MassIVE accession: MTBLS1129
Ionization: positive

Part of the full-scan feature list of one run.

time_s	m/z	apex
33	248.939	2.2e3
33	565.003	2.2e3
33	203.520	2.0e3
33	190.963	1.8e3
33	446.988	1.8e3
33	124.041	1.5e3
33	226.958	7.2e3
33	119.018	6.5e3
33	353.012	5.2e3
33	154.034	5.0e3
33	377.025	4.5e3
33	270.996	4.4e3
33	229.049	4.2e3
33	173.011	4.0e3
33	259.008	3.4e3
33	408.973	3.3e3
33	262.077	3.2e3
33	267.979	2.9e3
33	249.046	2.8e3
33	316.985	2.6e3
33	146.995	2.5e3
33	347.998	2.4e3
33	177.027	2.3e3
33	399.005	2.1e3
33	293.070	2.0e3
33	388.076	1.5e3
34	315.024	9.8e3
34	136.024	9.5e3
34	318.995	8.5e3
34	206.033	8.2e3
34	266.020	7.8e3
34	343.020	7.4e3
34	502.989	6.9e3
34	356.049	5.8e3
34	459.008	5.3e3
34	312.027	4.8e3
34	365.004	4.8e3
34	443.002	4.2e3
34	294.012	4.2e3
34	231.082	4.0e3
34	260.043	4.0e3
34	387.045	3.8e3
34	172.045	3.3e3
34	197.502	3.2e3
34	191.980	3.1e3
34	371.066	3.0e3
34	565.011	2.7e3
34	487.013	2.6e3
34	174.001	2.6e3
34	537.009	2.5e3
34	432.928	2.4e3
34	395.033	2.3e3
34	223.008	2.3e3
34	180.542	2.3e3
34	211.037	2.3e3
34	340.070	2.2e3
34	135.002	2.0e3
34	250.044	1.9e3
34	334.968	1.9e3
34	133.513	1.8e3
34	244.965	1.8e3
34	390.984	1.8e3
34	178.984	1.8e3
34	289.035	1.7e3
34	284.030	1.7e3
34	189.515	1.6e3
34	379.017	1.6e3
34	171.539	1.6e3
34	145.049	9.2e3
34	154.989	8.7e3
34	393.001	7.8e3
34	380.967	3.8e3
34	285.992	3.1e3
34	414.980	3.0e3
34	332.994	2.6e3
34	213.000	2.5e3
34	230.001	2.4e3
34	296.048	2.4e3
34	406.034	2.2e3
34	306.505	2.0e3
34	253.994	2.0e3
34	195.063	2.0e3
34	385.994	1.9e3
34	94.517	1.9e3
34	354.934	1.8e3
34	455.020	1.7e3
34	427.021	1.7e3
34	150.515	1.6e3
34	466.936	1.6e3
34	204.380	1.1e4
34	167.509	7.5e3
34	158.505	6.5e3
34	267.507	3.5e3
34	339.007	3.1e3
34	183.006	2.8e3
34	378.021	2.2e3
34	505.002	2.2e3
34	431.974	1.7e3
34	245.978	1.6e3
34	413.971	1.6e3
34	298.521	1.5e3
34	320.980	4.1e3
34	180.035	2.7e3
34	520.978	2.6e3
34	482.917	1.7e3
34	333.478	1.6e3
35	362.008	5.4e3
35	348.975	1.8e3
35	196.972	2.3e3
35	313.051	1.6e3
35	299.969	2.1e3
35	439.005	1.6e3
36	258.943	8.8e3
36	193.001	8.8e3
36	317.981	4.7e3
36	272.967	3.4e3
36	302.006	2.8e3
36	237.989	9.0e3
36	295.064	8.2e3
36	205.021	6.2e3
36	117.519	4.2e3
36	276.957	2.6e3
36	394.980	2.1e3
36	126.523	2.0e3
36	350.955	1.8e3
37	216.083	2.4e3
37	258.946	8.7e3
37	169.045	5.6e3
37	130.016	3.1e3
38	334.968	1.9e3
38	96.961	1.7e3
38	166.077	1.7e3
39	258.943	7.5e3
39	112.978	3.9e3
39	263.928	1.7e3
39	290.017	5.5e3
39	282.907	1.7e3
40	112.006	2.6e3
40	218.974	2.5e3
40	405.207	2.1e3
40	282.119	5.4e3
40	271.913	2.4e3
40	169.976	1.6e3
40	150.076	2.0e3
41	136.061	3.1e3
41	241.976	1.6e3
41	236.992	9.2e3
41	158.154	3.9e3
41	278.020	1.8e3
41	348.069	5.7e3
41	241.156	3.1e3
41	320.943	2.2e3
41	232.013	1.6e3
42	273.041	2.3e3
42	296.031	1.8e3
42	195.961	5.0e3
44	182.985	3.0e3
44	239.969	2.9e3
45	220.166	2.3e3
45	282.907	2.3e3
45	167.548	1.9e3
45	165.047	3.3e3
45	255.945	8.0e3
45	82.014	1.8e3
46	216.089	2.8e3
46	220.169	2.2e3
46	261.898	1.7e3
47	257.975	9.9e3
47	275.987	2.2e3
47	266.882	1.6e3
47	263.928	2.6e3
47	146.975	1.9e3
47	260.925	1.5e3
47	206.048	5.1e3
47	255.000	4.0e3
47	272.933	3.5e3
47	216.083	2.5e3
48	255.942	8.4e3
48	189.053	1.7e3
48	247.952	1.6e3
48	218.980	2.9e3
48	218.000	1.7e3
48	302.926	1.6e3
49	271.913	2.5e3
49	275.984	2.2e3
49	259.974	1.6e3
49	152.056	4.1e3
50	181.025	8.6e3
50	347.038	1.8e3
50	245.083	1.6e3
50	113.034	5.5e3
50	346.020	2.2e3
50	412.979	2.0e3
50	162.530	1.9e3
50	171.534	4.1e3
51	255.000	3.7e3
51	313.051	3.0e3
51	162.527	2.2e3
51	231.082	3.2e3
51	258.130	4.1e3
